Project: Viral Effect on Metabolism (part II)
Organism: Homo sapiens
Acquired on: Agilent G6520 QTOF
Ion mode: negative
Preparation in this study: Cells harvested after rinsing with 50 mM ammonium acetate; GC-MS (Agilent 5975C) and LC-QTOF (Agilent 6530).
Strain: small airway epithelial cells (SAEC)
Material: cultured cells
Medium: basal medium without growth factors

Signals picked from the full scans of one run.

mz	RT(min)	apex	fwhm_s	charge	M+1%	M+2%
286.048	5.84	2.2e3	230	-	-	-
277.054	5.84	1.7e3	10	-	-	-
365.253	5.84	1.4e3	10	-	-	-
289.076	5.87	1.6e3	40	-	-	-
194.938	5.87	1.5e3	13	-	-	-
213.185	5.87	1.3e3	39	-	-	-
366.130	5.87	1.2e3	17	-	-	-
380.974	5.89	1.8e3	8	-	-	-
443.086	5.89	1.4e3	66	-	-	-
463.285	5.89	1.2e3	5	-	-	-
250.039	5.90	1.5e3	28	-	-	-
210.918	5.90	1.4e3	6	-	-	-
258.922	5.92	1.2e3	21	-	-	-
473.280	5.92	1.1e3	14	-	-	-
419.238	5.94	1.5e3	16	-	-	-
312.988	5.95	1.8e3	68	-	-	-
138.941	5.95	1.4e3	232	-	-	-
297.153	5.95	1.2e3	13	-	-	-
423.096	5.95	1.2e3	18	-	-	-
235.044	5.97	2.0e3	53	-	-	-
277.049	5.99	1.5e3	12	-	-	-
441.110	5.99	1.2e3	36	-	-	-
257.156	6.00	1.2e3	12	-	-	-
267.029	6.00	1.1e3	17	-	-	-
257.048	6.02	1.7e3	56	-	-	-
361.190	6.02	1.3e3	93	-	-	-
257.152	6.02	1.2e3	11	-	-	-
117.000	6.04	1.3e3	89	-	-	-
434.278	6.04	1.2e3	33	-	-	-
244.985	6.05	1.2e3	35	-	-	-
369.099	6.05	1.2e3	13	-	-	-
352.088	6.07	1.2e3	13	-	-	-
304.169	6.09	1.3e3	60	-	-	-
178.984	6.09	1.2e3	151	-	-	-
447.273	6.10	1.8e3	38	-	-	-
195.046	6.10	1.4e3	16	-	-	-
347.088	6.10	1.4e3	36	-	-	-
257.238	6.10	1.3e3	39	-	-	-
255.029	6.12	1.7e3	5	-	-	-
171.103	6.12	1.6e3	50	-	-	-
